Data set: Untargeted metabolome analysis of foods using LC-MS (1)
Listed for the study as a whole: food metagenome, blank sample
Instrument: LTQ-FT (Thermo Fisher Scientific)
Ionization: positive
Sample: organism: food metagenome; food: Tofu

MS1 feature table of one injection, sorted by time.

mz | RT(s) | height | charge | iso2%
1115.212 | 2781 | 3.0e4 | - | -
855.784 | 2781 | 2.7e4 | - | -
973.469 | 2781 | 2.7e4 | 2 | -
1381.036 | 2781 | 2.5e4 | - | -
837.362 | 2781 | 2.2e4 | - | -
1114.961 | 2782 | 3.8e4 | 2 | -
1071.269 | 2782 | 3.4e4 | 1 | -
892.770 | 2782 | 2.6e4 | - | -
892.569 | 2782 | 2.4e4 | - | -
1122.714 | 2782 | 2.3e4 | - | -
291.098 | 2784 | 4.5e4 | - | -
959.527 | 2784 | 4.2e4 | 1 | 26
552.443 | 2784 | 2.4e4 | - | -
597.147 | 2786 | 6.7e4 | - | -
1091.571 | 2786 | 5.3e4 | 1 | 25
562.325 | 2786 | 4.6e4 | 1 | -
584.162 | 2790 | 3.7e4 | 1 | -
969.177 | 2795 | 5.8e4 | - | -
609.257 | 2797 | 1.0e5 | 1 | -
991.515 | 2797 | 3.1e4 | 1 | 17
1327.626 | 2797 | 2.2e4 | 1 | -
491.249 | 2797 | 2.2e4 | - | -
776.542 | 2799 | 1.0e5 | - | -
1050.431 | 2801 | 2.4e4 | 1 | 21
1004.293 | 2807 | 9.1e4 | - | -
1338.723 | 2807 | 3.9e4 | 3 | -
653.136 | 2810 | 5.7e4 | 1 | -
835.268 | 2810 | 3.6e4 | 1 | -
449.108 | 2812 | 6.5e4 | 1 | -
1105.585 | 2812 | 2.1e4 | 1 | -
621.147 | 2816 | 5.4e4 | 1 | -
656.316 | 2816 | 5.0e4 | 2 | -
1369.637 | 2816 | 4.7e4 | 1 | 34
1062.064 | 2816 | 4.5e4 | - | -
1061.811 | 2816 | 3.3e4 | 2 | -
959.526 | 2816 | 2.8e4 | 1 | -
415.088 | 2816 | 2.6e4 | - | -
537.125 | 2818 | 4.5e4 | 1 | -
639.136 | 2818 | 3.1e4 | 1 | -
554.152 | 2818 | 2.2e4 | - | -
